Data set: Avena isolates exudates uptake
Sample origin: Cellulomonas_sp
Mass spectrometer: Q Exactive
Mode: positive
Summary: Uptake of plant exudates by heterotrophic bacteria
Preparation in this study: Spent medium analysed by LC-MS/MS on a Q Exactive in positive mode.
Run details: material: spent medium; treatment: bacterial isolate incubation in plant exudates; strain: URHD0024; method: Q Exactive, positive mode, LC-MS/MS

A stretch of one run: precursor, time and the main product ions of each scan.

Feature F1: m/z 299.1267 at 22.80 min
[[57.071,0.037] [114.962,0.053] [125.953,0.047] [130.939,0.439] [153.014,0.097] [158.057,0.051] [178.206,0.048] [187.002,1.000] [243.064,0.199]]

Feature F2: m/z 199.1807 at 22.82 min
[[69.071,0.070] [74.097,1.000] [100.077,0.287] [111.118,0.087] [175.986,0.099] [199.182,0.688]]

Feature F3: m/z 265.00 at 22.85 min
[[223.978,0.393] [241.988,1.000] [256.004,0.314]]

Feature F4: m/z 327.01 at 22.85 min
[[98.985,1.000] [174.993,0.460] [251.000,0.193]]

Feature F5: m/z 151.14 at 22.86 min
[[58.066,0.206] [59.074,0.211] [88.107,1.000] [89.061,0.059] [89.110,0.034] [134.112,0.650] [151.138,0.115]]

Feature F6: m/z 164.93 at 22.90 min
[[62.983,0.144] [70.888,0.035] [101.010,0.040] [119.020,0.245] [124.025,0.038] [137.030,0.057] [142.036,1.000] [160.046,0.156] [164.931,0.757]]

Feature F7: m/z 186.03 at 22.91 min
[[83.087,0.108] [88.022,0.864] [105.049,0.032] [128.954,0.033] [130.939,0.041] [142.069,0.035] [163.019,1.000] [181.029,0.943]]

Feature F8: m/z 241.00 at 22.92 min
[[200.785,0.039] [201.865,0.037] [213.993,1.000] [223.978,0.604] [232.004,0.577]]

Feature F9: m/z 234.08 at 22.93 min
[[88.023,0.126] [97.992,0.058] [112.074,0.265] [128.954,0.699] [144.994,0.755] [234.077,1.000]]

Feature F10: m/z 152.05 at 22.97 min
[[58.066,0.120] [59.074,0.168] [88.107,0.232] [89.060,0.010] [89.110,0.013] [134.112,0.150] [135.115,0.014] [152.048,1.000]]

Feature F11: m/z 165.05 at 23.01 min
[[62.983,0.198] [72.046,0.047] [91.055,0.035] [95.946,0.042] [119.020,0.236] [124.025,0.038] [137.030,0.075] [142.036,1.000] [160.046,0.250]]

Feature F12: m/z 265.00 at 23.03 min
[[223.978,0.425] [241.988,1.000] [256.004,0.325]]

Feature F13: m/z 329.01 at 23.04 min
[[98.985,1.000] [174.993,0.277] [176.990,0.151] [252.998,0.132]]

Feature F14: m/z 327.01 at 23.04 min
[[88.077,0.042] [98.985,1.000] [174.993,0.559] [251.001,0.194] [268.895,0.031]]

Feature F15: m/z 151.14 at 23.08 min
[[58.066,0.336] [59.074,0.366] [81.070,0.035] [88.107,1.000] [89.061,0.057] [134.112,0.773] [151.138,0.120]]

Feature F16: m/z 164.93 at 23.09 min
[[62.983,0.070] [101.009,0.045] [103.920,0.035] [114.913,0.042] [119.019,0.395] [124.025,0.040] [137.031,0.052] [142.036,1.000] [143.039,0.048] [154.878,0.042] [160.046,0.155] [160.948,0.036] [164.931,0.957]]

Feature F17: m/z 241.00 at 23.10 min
[[54.954,0.030] [98.021,0.031] [213.993,1.000] [223.978,0.567] [232.004,0.789]]

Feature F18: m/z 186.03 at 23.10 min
[[83.087,0.122] [88.022,0.810] [105.049,0.036] [128.954,0.042] [130.939,0.106] [163.019,1.000] [181.029,0.756]]

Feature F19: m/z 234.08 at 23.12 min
[[88.022,0.106] [94.117,0.063] [107.945,0.067] [112.074,0.300] [128.954,0.568] [144.994,0.897] [158.982,0.061] [161.800,0.068] [179.107,0.099] [187.106,0.060] [205.124,0.079] [220.749,0.065] [232.073,0.061] [234.076,1.000]]

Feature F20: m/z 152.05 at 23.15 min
[[58.066,0.135] [59.074,0.211] [77.945,0.008] [88.107,0.189] [89.110,0.020] [134.112,0.118] [135.116,0.012] [152.048,1.000]]

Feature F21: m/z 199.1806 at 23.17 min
[[69.071,0.083] [74.097,1.000] [100.076,0.366] [111.117,0.094] [175.986,0.182] [199.181,0.865]]

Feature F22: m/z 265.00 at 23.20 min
[[223.978,0.382] [241.988,1.000] [256.004,0.307]]

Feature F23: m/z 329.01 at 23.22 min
[[98.985,1.000] [174.993,0.323] [176.989,0.128] [251.000,0.035] [252.998,0.120]]

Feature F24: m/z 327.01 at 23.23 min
[[98.985,1.000] [174.993,0.650] [251.001,0.184]]

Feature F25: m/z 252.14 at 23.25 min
[[59.050,0.050] [69.035,0.060] [95.919,0.030] [98.985,1.000] [104.108,0.517] [132.103,0.047] [175.157,0.033] [190.961,0.033] [223.979,0.200] [241.989,0.551]]

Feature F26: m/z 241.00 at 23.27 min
[[167.883,0.037] [213.993,1.000] [223.977,0.552] [232.004,0.727]]

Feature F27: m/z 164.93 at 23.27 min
[[62.983,0.090] [72.896,0.031] [119.019,0.407] [124.025,0.050] [137.030,0.064] [137.110,0.033] [142.036,0.978] [160.046,0.142] [161.152,0.039] [164.931,1.000]]

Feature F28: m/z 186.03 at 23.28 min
[[83.087,0.051] [88.023,0.784] [130.939,0.052] [142.070,0.037] [163.019,1.000] [181.029,0.730]]

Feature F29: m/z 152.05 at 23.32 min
[[58.066,0.145] [59.074,0.134] [65.071,0.007] [69.065,0.009] [70.095,0.006] [87.100,0.010] [88.107,0.153] [89.110,0.013] [134.112,0.108] [152.048,1.000]]

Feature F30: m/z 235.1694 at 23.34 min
[[57.071,0.017] [69.934,0.018] [88.022,0.021] [107.000,0.018] [128.954,0.209] [144.993,0.034] [179.108,0.106] [235.170,1.000]]

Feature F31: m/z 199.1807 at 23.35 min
[[69.071,0.119] [74.097,1.000] [100.076,0.324] [111.118,0.148] [175.985,0.144] [199.182,0.740]]

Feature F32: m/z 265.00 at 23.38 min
[[223.978,0.430] [241.988,1.000] [256.004,0.340]]

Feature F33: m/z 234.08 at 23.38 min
[[112.074,0.091] [128.954,0.651] [144.994,0.674] [205.123,0.125] [234.076,1.000]]

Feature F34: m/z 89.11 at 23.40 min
[[70.066,0.986] [71.069,0.111] [72.045,0.635] [72.082,1.000]]

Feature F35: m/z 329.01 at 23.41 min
[[98.985,1.000] [174.993,0.310] [176.990,0.124] [251.001,0.036] [252.998,0.112]]

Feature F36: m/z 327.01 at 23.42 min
[[98.985,1.000] [174.993,0.471] [251.001,0.208]]

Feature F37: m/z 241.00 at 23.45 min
[[196.968,0.040] [212.884,0.046] [213.993,1.000] [223.978,0.610] [232.004,0.656]]

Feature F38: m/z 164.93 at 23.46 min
[[62.983,0.203] [79.024,0.043] [84.981,0.038] [119.020,0.324] [124.025,0.046] [137.030,0.066] [142.036,1.000] [160.046,0.197] [164.931,0.866]]

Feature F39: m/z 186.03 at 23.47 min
[[83.086,0.127] [88.022,0.843] [130.939,0.120] [139.018,0.038] [163.019,1.000] [181.029,1.000]]

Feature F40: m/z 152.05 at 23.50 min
[[58.066,0.124] [59.074,0.192] [63.955,0.007] [88.107,0.123] [89.061,0.008] [134.112,0.071] [152.048,1.000]]

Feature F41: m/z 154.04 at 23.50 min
[[58.066,0.614] [59.074,1.000] [83.088,0.102] [83.870,0.120] [95.061,0.222] [128.873,0.116] [149.973,0.239]]

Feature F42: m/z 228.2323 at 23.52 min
[[57.071,0.022] [83.086,0.043] [128.954,0.104] [215.054,0.021] [228.233,1.000]]

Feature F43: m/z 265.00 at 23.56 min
[[223.978,0.425] [241.988,1.000] [256.004,0.316]]

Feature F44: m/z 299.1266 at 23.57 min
[[57.071,0.043] [67.958,0.030] [94.015,0.039] [130.939,0.376] [153.014,0.058] [187.002,1.000] [243.064,0.137] [244.068,0.035] [259.127,0.036] [276.162,0.035]]

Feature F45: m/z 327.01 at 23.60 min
[[98.985,1.000] [174.993,0.519] [251.001,0.150]]

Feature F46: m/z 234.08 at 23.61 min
[[69.007,0.068] [88.023,0.128] [112.074,0.073] [128.954,0.752] [144.993,0.821] [149.059,0.065] [179.107,0.064] [193.131,0.068] [217.110,0.082] [234.077,1.000]]

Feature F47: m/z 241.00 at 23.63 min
[[74.083,0.038] [213.993,1.000] [223.978,0.519] [232.004,0.668]]

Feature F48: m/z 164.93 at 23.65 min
[[62.983,0.082] [101.009,0.040] [109.992,0.036] [119.019,0.310] [124.025,0.053] [137.030,0.049] [142.035,1.000] [160.046,0.156] [164.931,0.926]]

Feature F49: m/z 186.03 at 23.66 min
[[88.022,0.764] [92.025,0.032] [128.954,0.053] [163.019,1.000] [164.023,0.033] [181.029,0.930]]

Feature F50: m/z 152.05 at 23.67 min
[[53.957,0.007] [58.066,0.151] [59.074,0.161] [69.885,0.008] [77.928,0.008] [78.094,0.010] [88.107,0.071] [123.917,0.009] [134.112,0.046] [152.048,1.000]]

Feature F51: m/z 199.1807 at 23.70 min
[[69.071,0.093] [74.097,1.000] [100.077,0.381] [111.118,0.132] [175.986,0.127] [199.182,0.725]]

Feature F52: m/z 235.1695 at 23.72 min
[[57.071,0.036] [75.944,0.019] [128.954,0.252] [144.994,0.047] [179.107,0.079] [189.144,0.024] [235.170,1.000]]

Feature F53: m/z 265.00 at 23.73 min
[[223.978,0.397] [241.988,1.000] [256.004,0.309]]

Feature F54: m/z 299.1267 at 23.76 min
[[53.980,0.031] [57.071,0.067] [101.981,0.045] [130.939,0.513] [153.014,0.165] [187.002,1.000] [243.065,0.094]]

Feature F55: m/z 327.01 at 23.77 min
[[98.985,1.000] [174.993,0.507] [251.001,0.186]]

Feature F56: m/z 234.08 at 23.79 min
[[62.983,0.058] [88.023,0.091] [112.074,0.094] [128.954,0.555] [144.994,0.598] [179.107,0.062] [234.077,1.000]]

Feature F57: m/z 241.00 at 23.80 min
[[73.018,0.032] [102.889,0.036] [130.852,0.038] [213.993,1.000] [223.978,0.449] [232.004,0.546]]

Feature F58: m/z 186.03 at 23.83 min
[[83.087,0.124] [88.022,0.772] [105.049,0.032] [130.939,0.042] [145.008,0.031] [163.019,0.965] [181.030,1.000]]

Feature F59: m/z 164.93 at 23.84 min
[[57.053,0.034] [62.983,0.065] [101.009,0.052] [119.019,0.313] [124.025,0.053] [126.095,0.041] [137.030,0.065] [142.036,0.969] [160.046,0.252] [164.931,1.000]]

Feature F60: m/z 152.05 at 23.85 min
[[58.066,0.115] [59.074,0.169] [88.107,0.076] [95.087,0.009] [134.112,0.038] [152.048,1.000]]
